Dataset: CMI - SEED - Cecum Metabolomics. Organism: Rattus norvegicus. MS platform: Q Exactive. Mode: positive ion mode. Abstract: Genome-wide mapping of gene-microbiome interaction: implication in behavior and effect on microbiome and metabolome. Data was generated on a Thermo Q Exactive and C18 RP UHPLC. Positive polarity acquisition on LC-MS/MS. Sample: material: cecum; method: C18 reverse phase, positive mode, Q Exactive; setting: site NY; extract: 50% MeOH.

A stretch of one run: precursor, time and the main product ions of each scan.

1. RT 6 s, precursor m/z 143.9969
84.9598;1.00
97.0078;0.06
102.9484;0.04
102.9701;0.21
120.0236;0.16
120.9808;0.04
121.9663;0.05
122.0191;0.23

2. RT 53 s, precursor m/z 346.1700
62.0652;0.05
63.0292;0.06
97.0827;0.07
107.9361;0.06
136.0756;0.44
137.0788;0.07
245.7673;0.07
246.1124;0.12
285.1355;0.25
346.1664;1.00

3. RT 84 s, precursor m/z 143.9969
84.9598;1.00
97.0076;0.07
102.9702;0.18
120.0236;0.21
120.9808;0.06
121.9661;0.04
122.0192;0.22

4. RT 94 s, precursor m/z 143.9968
84.9598;1.00
97.0075;0.08
102.9702;0.16
120.0236;0.17
120.9807;0.06
122.0191;0.25

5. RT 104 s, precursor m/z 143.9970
84.9598;1.00
97.0076;0.06
102.9702;0.16
120.0237;0.23
120.9807;0.05
122.0193;0.21

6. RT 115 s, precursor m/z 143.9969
84.9598;1.00
97.0075;0.07
102.9703;0.19
120.0236;0.19
120.9805;0.05
122.0192;0.27

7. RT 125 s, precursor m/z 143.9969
84.9598;1.00
86.0966;0.06
97.0076;0.08
102.9703;0.15
120.0236;0.19
120.9809;0.03
122.0194;0.28

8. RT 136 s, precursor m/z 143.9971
84.9598;1.00
86.0967;0.09
97.0076;0.11
102.9703;0.16
120.0236;0.31
120.9812;0.06
121.9664;0.06
122.0193;0.36

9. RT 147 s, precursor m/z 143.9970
84.9599;1.00
86.0966;0.30
97.0076;0.10
102.9703;0.20
120.0236;0.31
120.9808;0.07
121.9663;0.08
122.0193;0.41

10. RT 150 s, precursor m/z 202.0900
70.0656;0.04
72.0811;0.03
86.0965;0.11
160.0758;1.00
161.0793;0.04
170.0602;0.09
173.1283;0.03
202.0864;0.12

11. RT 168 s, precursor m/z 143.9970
84.9599;1.00
86.0970;0.06
97.0077;0.13
102.9703;0.19
120.0237;0.32
120.9815;0.07
121.9659;0.11
122.0193;0.43

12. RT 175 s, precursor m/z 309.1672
57.6300;0.05
135.3506;0.06
155.1300;0.06
166.7869;0.06
234.3663;0.05
309.1669;1.00

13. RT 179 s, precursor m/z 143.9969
78.9975;0.04
79.0181;0.03
84.9598;1.00
97.0077;0.14
102.0130;0.03
102.9704;0.17
103.0543;0.03
120.0235;0.36
121.9661;0.15
122.0193;0.53

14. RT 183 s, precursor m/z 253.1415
77.0429;0.04
94.0008;0.05
112.1120;0.05
129.1417;0.06
141.8669;0.05
206.1541;0.19
234.1492;0.09
253.1406;1.00

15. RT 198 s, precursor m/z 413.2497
110.0712;0.08
133.8279;0.06
156.0771;0.29
177.1106;0.06
182.1172;0.67
307.2012;0.25
413.2511;1.00

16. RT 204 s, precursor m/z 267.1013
102.9767;0.05
107.0492;0.14
111.0793;0.06
173.0592;0.10
197.0960;0.06
202.1790;0.06
203.1427;0.07
207.0806;0.07
221.0963;0.32
225.0909;0.41
245.9447;0.07
249.0914;0.44
267.0997;1.00

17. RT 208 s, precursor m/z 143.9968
60.9582;0.04
62.9295;0.06
78.9973;0.04
84.9598;1.00
97.0079;0.10
102.9701;0.17
103.0540;0.06
120.0235;0.38
120.9807;0.04
121.9662;0.20
122.0192;0.57

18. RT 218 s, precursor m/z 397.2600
117.0305;0.05
247.8241;0.06
255.2268;0.07
334.7282;0.07
397.2567;1.00

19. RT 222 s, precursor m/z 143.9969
60.9581;0.11
62.9295;0.04
79.0181;0.03
84.9598;1.00
97.0075;0.14
102.9701;0.12
120.0235;0.43
120.9806;0.07
121.9661;0.24
122.0192;0.58

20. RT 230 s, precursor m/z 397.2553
53.9645;0.02
128.1644;0.02
244.2741;0.02
272.1277;0.11
380.1971;0.03
397.2561;1.00

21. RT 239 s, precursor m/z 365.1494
64.9777;0.04
231.0291;0.09
249.0388;0.03
272.0165;0.03
301.1068;0.37
319.1177;1.00
320.1203;0.08
324.1225;0.16
342.0968;0.04
342.1335;0.35

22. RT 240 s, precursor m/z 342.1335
64.9775;0.04
178.8393;0.05
191.1496;0.04
231.0287;0.09
236.0596;0.08
254.0697;0.30
301.1073;0.41
319.1174;1.00
324.1238;0.19
342.1338;0.23

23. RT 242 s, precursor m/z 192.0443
56.9653;0.22
83.9758;0.06
167.0128;0.04
169.0284;0.57
187.0389;1.00
188.0422;0.04

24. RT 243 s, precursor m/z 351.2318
95.0859;0.11
107.0856;0.07
119.0850;0.09
135.1167;0.08
136.9300;0.07
159.1168;0.09
169.1222;0.07
173.1329;0.08
207.1147;0.10
209.1328;0.58
223.1485;0.12
226.0815;0.14
227.1440;0.11
235.0507;0.08
235.1477;0.10
279.2131;0.12
285.1853;0.09
297.2210;0.12
315.2095;0.10
333.2214;0.40
351.2267;1.00

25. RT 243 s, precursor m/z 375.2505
55.0476;0.05
203.0264;0.06
312.1974;0.06
375.2513;1.00

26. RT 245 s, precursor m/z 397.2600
166.0860;0.20
192.8635;0.05
258.1121;0.07
272.1276;0.10
291.1681;0.07
326.2287;0.06
397.2576;1.00

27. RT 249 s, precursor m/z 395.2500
74.8805;0.03
75.9466;0.03
243.0875;0.05
288.1213;0.17
322.6934;0.03
354.2136;0.04
395.2498;1.00

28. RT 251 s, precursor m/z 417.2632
55.0547;0.11
81.0700;0.11
85.0648;0.12
93.0700;0.23
95.0855;0.28
107.0857;0.49
109.1012;0.12
119.0851;0.12
121.0646;0.09
121.1010;0.13
123.0801;0.15
133.1010;0.27
135.0806;0.35
145.1014;0.10
149.0969;0.10
151.0753;0.29
159.0801;0.12
159.1167;0.11
163.1117;0.10
171.1167;0.10
213.1279;0.10
215.1440;0.24
223.1123;0.11
237.1273;0.09
241.1223;0.31
249.1477;0.10
255.1394;0.14
273.1475;0.35
275.1648;0.30
353.2479;0.34
363.2319;0.45
381.2421;1.00
382.2455;0.15
399.2535;0.86
400.2558;0.09
417.2664;0.93

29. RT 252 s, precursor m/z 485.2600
71.0858;0.13
84.9598;0.05
214.1113;0.18
232.1218;0.57
250.1314;0.24
257.1161;0.16
260.1165;0.16
275.1266;0.56
285.1122;0.54
293.1377;0.07
303.1219;0.37
312.2662;0.03
353.2484;0.07
354.3600;0.04
371.2581;1.00
372.2612;0.06
389.2681;0.23
394.2758;0.04
396.2556;0.03
414.2626;0.06
439.2593;0.19

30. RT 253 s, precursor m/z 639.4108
214.1125;0.08
232.1221;0.48
250.1321;0.15
275.1275;0.28
293.1397;0.03
353.2469;0.22
371.2580;1.00
372.2626;0.10
389.2682;0.23
396.2533;0.09
414.2649;0.08
439.2592;0.25
457.2669;0.04

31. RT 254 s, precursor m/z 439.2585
59.0496;0.07
131.0706;0.03
214.1117;0.15
232.1220;0.96
233.1249;0.03
250.1327;0.33
257.1166;0.09
275.1277;0.39
293.1382;0.10
353.2464;0.13
371.2582;1.00
372.2616;0.14
389.2689;0.32
414.2626;0.04

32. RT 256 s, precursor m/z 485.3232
61.9285;0.66
120.0807;0.97
245.1664;1.00
245.1957;0.74
249.9491;0.99
307.1226;0.88
449.4703;0.89

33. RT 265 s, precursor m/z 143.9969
60.9583;0.08
62.9295;0.15
79.0183;0.08
84.9598;1.00
88.0236;0.08
97.0079;0.09
102.9704;0.17
103.0544;0.04
103.9559;0.10
120.0234;0.29
120.9650;0.03
120.9811;0.08
121.9661;0.69
122.0192;0.67

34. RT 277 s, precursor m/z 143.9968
60.9581;0.04
62.9295;0.16
79.0180;0.11
84.9598;0.78
97.0076;0.13
102.9702;0.13
103.0538;0.03
103.9558;0.14
120.0236;0.28
120.9648;0.07
121.9662;1.00
122.0192;0.60

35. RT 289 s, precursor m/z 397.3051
70.0657;0.07
109.1021;0.06
159.1171;0.13
161.1320;0.08
169.9216;0.06
181.1167;0.07
371.7863;0.07
379.2527;0.09
379.2988;0.14
397.3068;1.00

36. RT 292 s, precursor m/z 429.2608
75.0266;0.15
91.9155;0.08
95.0853;0.09
271.9716;0.09
429.2583;1.00

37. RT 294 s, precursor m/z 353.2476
67.0547;0.03
69.0702;0.02
81.0704;0.07
93.0698;0.03
95.0857;0.10
105.0698;0.09
107.0858;0.04
109.1013;0.03
119.0853;0.04
121.1011;0.05
123.0802;0.04
131.0854;0.03
133.1010;0.04
135.1167;0.02
143.0853;0.04
145.1012;0.10
147.1166;0.05
157.1011;0.20
159.1171;0.17
171.1171;0.08
173.1327;0.10
175.1116;0.03
183.1168;0.09
185.1324;0.03
197.1319;0.09
199.1474;0.03
211.1476;0.08
213.1643;0.04
239.1798;0.04
252.1873;0.04
253.1934;0.03
297.1830;0.04
317.2251;0.08
335.2380;0.19
336.2409;0.02
353.2500;1.00

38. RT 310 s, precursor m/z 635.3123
219.9808;0.08
224.0600;0.12
242.0711;0.09
331.1326;0.14
349.1434;1.00
367.1550;0.30
433.2299;0.07
617.7123;0.08

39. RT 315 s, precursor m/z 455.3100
85.0286;0.03
95.0859;0.03
159.1172;0.05
170.8755;0.03
185.1331;0.05
187.1487;0.05
201.1629;0.03
233.1533;0.04
320.3313;0.03
413.2657;1.00
414.2693;0.53
414.3524;0.03
437.3046;0.03
455.3136;0.24

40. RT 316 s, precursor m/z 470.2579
429.2318;0.33
430.2351;0.04
447.2419;1.00
448.2467;0.16
